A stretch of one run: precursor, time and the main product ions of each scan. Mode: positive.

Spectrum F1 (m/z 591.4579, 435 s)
strong (>30%): 411.3607 412.3636
medium (5-30%): 301.2137 429.3689 413.3698 141.1144 589.4413 302.2146 414.3744 159.1171
weak (<5%): 145.1002 430.3746 201.1277 550.3681

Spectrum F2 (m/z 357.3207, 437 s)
strong (>30%): 163.0757 339.2892 265.2521 355.2592 247.2413 105.0335 340.2913
medium (5-30%): 97.1006 283.2652 266.2528 107.0852 95.0854 109.0967 121.1013

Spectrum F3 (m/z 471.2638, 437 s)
strong (>30%): 127.1141 185.1878 165.0023 217.1423 391.3466 469.4896 373.1859 175.1468 219.1391 230.1216 125.0625 191.1768 195.1224 219.1655

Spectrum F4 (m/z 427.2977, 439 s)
strong (>30%): 384.1939
medium (5-30%): 347.3143 385.1974 151.0963 386.2002 427.3006 402.2066
weak (<5%): 348.3143 133.0847

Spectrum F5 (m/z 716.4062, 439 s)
strong (>30%): 177.0911 377.1950 105.0323
medium (5-30%): 378.1945 699.3322 178.0937 577.3004 355.2576 505.2459 354.2668 599.2914 385.1908 232.0710 155.0980

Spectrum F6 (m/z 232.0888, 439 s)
strong (>30%): 204.0791 203.0715 176.0621 202.0643 177.0624
medium (5-30%): 201.0539 205.0845 105.0334 106.0347 220.0766 156.9920 222.0910 179.0590 97.9920

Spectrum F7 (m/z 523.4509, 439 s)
strong (>30%): 133.0857 177.1118 327.1988 285.2809 521.2115 263.2379
medium (5-30%): 221.1395 197.2251 243.2332 287.0695 117.0908 245.2237 265.1682 328.2069

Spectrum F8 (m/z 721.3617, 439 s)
strong (>30%): 250.0865 105.0338 232.0757 177.0901 204.0816 378.2008
medium (5-30%): 365.1368 718.3833 251.0869 233.0776 357.2404 225.1393 493.8260 146.0918

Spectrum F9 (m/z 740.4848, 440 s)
strong (>30%): 384.1935 250.0860 232.0768
medium (5-30%): 362.2103 379.2377 233.0795 379.2805 251.0884 204.0815 385.1972 363.2145 105.0332 380.2864
weak (<5%): 380.2407

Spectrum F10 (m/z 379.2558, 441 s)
strong (>30%): 250.0861 232.0771 251.0906
medium (5-30%): 204.0825 105.0329 177.0709 233.0764 176.0618 203.0731
weak (<5%): 142.9774 315.1920 358.1956 121.0618 119.0780

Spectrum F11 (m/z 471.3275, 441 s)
strong (>30%): 391.3409 392.3451
medium (5-30%): 195.1240 177.1142 469.3155 145.1011 409.1918 285.2838 393.3541 471.3247 283.1963 196.1240 291.0058 338.3586

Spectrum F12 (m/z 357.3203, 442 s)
strong (>30%): 265.2522 339.2909 163.0743 247.2422
medium (5-30%): 137.1316 266.2539 105.0334 121.0994 248.2439 107.0851 135.1149 149.1355 340.2915 95.0864

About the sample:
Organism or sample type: Homo sapiens
Mass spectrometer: maXis
Study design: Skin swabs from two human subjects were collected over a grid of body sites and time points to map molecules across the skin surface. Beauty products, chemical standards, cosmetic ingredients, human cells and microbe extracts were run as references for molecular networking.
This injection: material: skin swab
Dataset: Topobiographical molecular analysis of human skin
